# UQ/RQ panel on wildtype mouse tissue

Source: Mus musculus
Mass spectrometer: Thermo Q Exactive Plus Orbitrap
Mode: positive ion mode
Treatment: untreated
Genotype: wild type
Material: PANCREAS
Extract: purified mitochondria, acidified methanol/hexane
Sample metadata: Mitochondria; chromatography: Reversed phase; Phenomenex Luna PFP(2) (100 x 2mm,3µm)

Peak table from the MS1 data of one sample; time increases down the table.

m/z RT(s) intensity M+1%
834.606 632 3.1e4 -
929.580 632 2.3e4 -
802.437 632 4.1e4 -
720.564 633 3.8e4 42
704.581 633 8.2e4 -
928.582 633 4.1e4 -
802.657 633 2.5e4 -
884.529 633 3.2e4 -
706.540 633 2.7e4 -
772.507 633 4.2e4 -
815.703 633 5.6e4 -
803.460 634 2.4e4 -
796.552 634 6.7e4 -
865.591 634 2.6e4 -
890.624 634 4.2e4 -
883.504 634 3.3e4 -
705.578 634 2.5e4 -
928.607 634 4.1e4 -
892.648 634 3.1e4 -
706.530 634 2.6e4 -
861.554 635 6.0e4 -
907.523 635 4.4e4 -
818.592 635 7.3e4 -
772.580 635 3.6e4 -
797.544 635 3.6e4 -
931.523 635 3.2e4 -
891.615 635 2.3e4 -
815.703 635 5.3e4 -
867.445 635 2.6e4 -
822.455 636 3.2e4 -
834.608 636 2.7e4 -
796.546 636 6.4e4 -
772.523 636 3.6e4 -
706.533 636 2.9e4 -
802.641 636 2.5e4 -
865.595 636 2.4e4 -
829.542 636 2.2e4 -
818.588 636 8.0e4 -
875.494 636 2.6e4 -
754.580 637 3.8e4 -
856.460 637 2.7e4 -
835.521 637 3.1e4 -
848.459 637 2.9e4 -
912.574 637 2.6e4 -
862.557 637 5.5e4 -
834.601 637 3.8e4 -
908.523 637 2.7e4 -
880.599 637 4.1e4 -
856.481 637 2.6e4 -
907.522 637 4.1e4 -
772.506 637 4.9e4 -
866.649 638 2.3e4 -
912.562 638 2.2e4 -
706.542 638 3.0e4 -
971.440 638 2.2e4 -
820.435 638 3.1e4 -
913.454 638 2.6e4 -
852.557 639 2.9e4 -
833.586 639 2.5e4 -
848.465 639 3.0e4 -
944.480 639 2.3e4 -
802.649 639 2.9e4 -
833.601 640 3.2e4 -
706.531 640 2.9e4 40
890.624 640 4.1e4 -
828.535 640 3.9e4 -
926.523 640 3.1e4 -
820.460 640 2.9e4 -
818.581 640 7.3e4 -
848.449 640 2.7e4 -
834.506 640 2.7e4 -
854.570 641 2.3e4 -
796.557 641 6.4e4 -
724.735 641 3.4e4 -
822.456 641 2.5e4 -
842.570 641 4.3e4 -
720.555 641 3.8e4 -
891.448 641 2.8e4 -
773.529 641 2.3e4 -
754.559 641 3.6e4 -
856.458 641 2.4e4 -
928.582 641 3.8e4 -
844.468 641 2.4e4 -
737.536 641 2.3e4 -
772.512 641 6.8e4 -
832.251 641 3.3e4 -
823.455 641 2.4e4 -
818.592 642 8.1e4 -
850.474 642 4.1e4 -
795.565 642 2.6e4 -
800.471 642 2.5e4 -
866.651 642 2.2e4 -
834.485 642 2.2e4 -
881.491 642 4.9e4 -
833.606 642 2.6e4 -
852.554 642 3.5e4 -
852.568 642 3.0e4 -
884.541 642 2.8e4 -
891.468 642 2.2e4 -
833.587 642 2.4e4 -
851.477 642 2.3e4 -
813.695 643 4.7e4 -
828.531 643 2.8e4 -
716.782 643 2.7e4 -
834.501 643 2.4e4 -
820.462 643 3.0e4 -
815.680 643 5.2e4 -
907.535 643 3.7e4 -
875.492 643 3.2e4 -
802.650 643 2.5e4 -
803.455 644 2.2e4 -
736.554 644 4.4e4 -
844.447 644 3.2e4 -
848.462 644 3.1e4 -
826.468 644 2.2e4 -
818.591 644 7.2e4 -
908.514 644 3.1e4 -
891.445 644 2.9e4 -
931.516 644 2.6e4 -
943.480 644 2.6e4 68
882.474 645 3.9e4 -
828.544 645 3.5e4 -
842.453 645 2.5e4 -
724.735 645 3.7e4 -
850.465 645 3.6e4 -
865.586 645 2.5e4 -
883.514 645 3.9e4 -
913.450 645 2.3e4 -
832.254 645 3.4e4 -
833.588 645 2.6e4 -
816.435 645 3.2e4 -
803.442 645 2.3e4 -
706.540 645 2.2e4 -
826.475 645 2.5e4 -
779.542 646 4.4e4 -
771.538 646 4.7e4 -
720.554 646 3.9e4 -
867.471 646 2.2e4 -
802.446 646 3.0e4 61
890.435 646 4.7e4 -
846.463 646 2.8e4 -
848.449 646 2.6e4 -
779.565 646 4.8e4 -
843.462 647 2.3e4 -
880.596 647 3.6e4 -
908.518 647 2.6e4 -
802.638 647 3.0e4 -
817.439 647 2.3e4 -
890.461 647 4.2e4 -
848.461 647 2.3e4 -
854.568 647 2.2e4 -
943.485 648 3.2e4 -
891.444 648 3.0e4 -
931.524 648 2.9e4 -
867.449 648 2.5e4 -
842.431 648 3.3e4 -
875.485 648 2.9e4 -
813.682 648 5.2e4 -
828.531 648 3.9e4 -
928.606 648 3.7e4 -
802.462 648 3.4e4 -
882.474 648 4.5e4 -
866.653 648 2.4e4 -
706.532 648 3.2e4 -
912.568 648 2.2e4 -
797.555 649 2.9e4 -
815.680 649 5.7e4 -
867.473 649 2.5e4 -
872.465 649 2.2e4 -
822.456 649 2.3e4 -
828.541 649 3.4e4 -
852.555 649 3.0e4 -
875.494 649 2.7e4 -
834.487 649 2.3e4 -
883.506 649 5.0e4 -
724.735 649 4.2e4 -
829.527 650 3.6e4 -
928.583 650 3.3e4 -
779.567 650 4.6e4 -
842.454 650 3.3e4 -
844.609 650 3.2e4 44
830.556 650 2.4e4 -
864.587 650 2.2e4 -
844.451 650 3.4e4 -
820.460 650 2.8e4 65
736.573 650 4.4e4 -
854.579 650 2.6e4 -
720.556 651 3.9e4 -
725.798 651 2.5e4 -
844.470 651 2.2e4 -
881.483 651 3.9e4 -
755.550 651 2.8e4 -
800.471 651 2.3e4 -
818.581 651 7.9e4 -
796.573 651 5.1e4 -
835.519 651 2.5e4 -
725.265 651 2.3e4 -
891.467 651 2.3e4 -
815.700 651 6.0e4 -
813.695 651 4.9e4 -
925.523 651 4.0e4 -
779.545 651 4.2e4 -
607.510 651 2.8e4 -
854.569 651 2.2e4 -
813.682 652 5.1e4 -
832.257 652 3.5e4 -
890.620 652 3.7e4 -
828.526 652 2.7e4 -
908.518 652 2.4e4 -
890.436 652 4.6e4 -
846.460 653 2.9e4 -
771.558 653 5.0e4 -
796.577 653 4.7e4 51
881.490 653 4.1e4 -
931.521 653 2.8e4 -
724.735 653 4.3e4 -
725.797 653 2.4e4 -
766.828 653 2.2e4 -
929.580 653 2.4e4 -
913.454 653 2.3e4 -
773.517 653 4.6e4 -
828.551 653 2.7e4 -
862.550 654 5.2e4 -
736.562 654 4.0e4 -
815.680 654 4.9e4 -
835.517 654 2.7e4 -
861.548 654 5.2e4 -
736.576 654 4.0e4 -
928.605 654 3.8e4 -
832.452 654 2.8e4 -
678.479 654 2.5e4 -
907.526 655 4.1e4 -
842.582 655 3.4e4 -
822.438 655 3.9e4 -
834.470 655 2.8e4 -
856.461 655 2.3e4 -
778.545 655 7.3e4 50
940.478 655 3.2e4 -
816.432 655 4.7e4 -
867.450 655 3.0e4 -
778.440 655 6.3e4 60
890.436 655 6.0e4 70
725.265 655 2.4e4 -
882.477 655 4.9e4 -
868.468 655 2.2e4 -
800.463 656 3.8e4 -
755.550 656 3.7e4 -
817.428 656 3.3e4 -
852.553 656 2.5e4 -
911.561 656 4.7e4 -
847.459 656 2.5e4 -
736.576 656 3.8e4 -
842.438 656 5.0e4 -
724.259 656 4.0e4 -
832.428 656 3.2e4 -
940.480 656 3.1e4 -
908.528 656 2.4e4 -
795.565 656 2.2e4 -
742.260 657 2.3e4 -
805.553 657 4.9e4 -
867.467 657 2.8e4 -
649.514 657 2.5e4 -
828.518 657 2.6e4 -
832.455 657 2.3e4 -
867.444 657 3.4e4 -
895.477 658 2.7e4 -
844.449 658 3.5e4 -
843.441 658 3.1e4 -
907.541 658 3.4e4 -
819.445 658 3.2e4 -
833.257 658 2.5e4 -
891.467 658 3.2e4 -
779.549 658 3.0e4 -
896.464 658 2.8e4 -
884.519 658 4.2e4 -
908.510 658 2.4e4 -
850.462 659 5.6e4 54
917.461 659 2.6e4 -
814.515 659 5.7e4 -
840.442 659 3.0e4 -
872.456 659 2.3e4 -
893.462 659 6.8e4 -
915.457 659 3.6e4 -
832.435 659 3.2e4 -
805.439 659 2.6e4 -
867.471 659 2.4e4 -
773.431 659 2.2e4 -
848.449 659 5.1e4 -
706.536 659 2.5e4 -
870.449 659 2.2e4 -
820.436 659 4.6e4 -
844.462 659 4.3e4 -
724.259 659 3.7e4 -
915.447 659 3.1e4 -
797.433 659 2.4e4 -
892.459 659 8.2e4 -
800.440 659 6.4e4 -
823.453 659 6.1e4 -
846.460 659 5.4e4 -
884.506 659 4.7e4 -
802.459 659 3.8e4 60
875.482 659 3.6e4 -
818.437 659 2.8e4 -
801.463 659 2.8e4 -
834.608 659 2.3e4 -
946.501 659 2.8e4 -
783.461 660 4.6e4 -
868.448 660 2.9e4 -
802.638 660 2.3e4 -
870.464 660 2.2e4 -
821.454 660 2.2e4 -
895.454 660 3.3e4 -
867.460 660 2.2e4 -
816.429 660 3.2e4 -
848.456 660 5.6e4 -
806.452 660 7.4e4 -
796.448 660 3.5e4 -
946.487 660 3.3e4 -
725.798 660 2.2e4 -
817.421 660 2.4e4 -
894.463 661 6.4e4 -
808.465 661 5.8e4 49
911.556 661 4.4e4 33
742.260 661 2.5e4 -
847.466 661 3.7e4 -
907.545 661 3.5e4 -
854.575 661 2.4e4 -
866.439 661 4.3e4 -
844.448 661 4.2e4 86
916.445 661 2.8e4 -
870.441 661 2.3e4 -
779.547 661 2.6e4 -
945.486 661 6.8e4 -
799.447 661 6.6e4 -
896.472 661 3.0e4 -
828.513 661 3.0e4 -
879.568 661 2.6e4 -
827.458 662 2.4e4 -
805.553 662 5.4e4 -
807.455 662 4.7e4 -
881.486 662 4.3e4 -
830.462 662 2.5e4 -
843.438 662 2.3e4 -
875.473 662 3.4e4 -
849.459 662 2.9e4 -
907.530 662 3.5e4 -
816.432 662 2.9e4 -
833.244 662 2.7e4 -
742.260 662 2.4e4 -
868.444 663 2.4e4 -
928.582 663 3.2e4 -
801.466 663 2.7e4 -
736.579 663 3.7e4 -
720.558 663 3.0e4 -
801.439 663 2.7e4 -
828.532 663 3.1e4 -
898.486 663 2.3e4 -
852.559 663 2.2e4 -
886.557 664 6.7e4 -
820.458 664 3.1e4 -
835.496 664 2.8e4 -
897.480 664 2.7e4 -
866.466 664 2.6e4 -
847.468 665 2.5e4 -
832.608 665 3.5e4 -
907.530 665 3.4e4 -
927.529 665 2.3e4 -
826.460 665 5.1e4 -
825.462 665 2.9e4 -
720.562 665 3.2e4 -
802.642 666 2.3e4 -
771.572 666 4.0e4 -
736.582 666 3.7e4 -
846.449 666 3.5e4 -
879.572 666 2.9e4 -
801.462 666 2.4e4 -
814.514 667 6.4e4 -
828.532 667 3.8e4 -
898.486 667 2.3e4 88
849.470 667 2.3e4 -
848.452 667 3.4e4 -
890.604 667 4.5e4 -
781.449 667 4.1e4 -
781.561 667 3.5e4 -
832.257 667 3.3e4 -
800.468 667 4.3e4 -
835.496 667 3.5e4 -
832.453 667 2.4e4 -
891.465 667 2.2e4 -
846.461 667 3.3e4 -
706.528 667 3.2e4 -
720.559 667 2.8e4 -
923.500 667 2.7e4 -
892.457 667 4.0e4 -
832.585 667 3.8e4 -
823.442 668 2.9e4 -
771.560 668 3.9e4 -
795.561 668 2.2e4 -
814.519 668 6.8e4 -
879.587 668 3.0e4 -
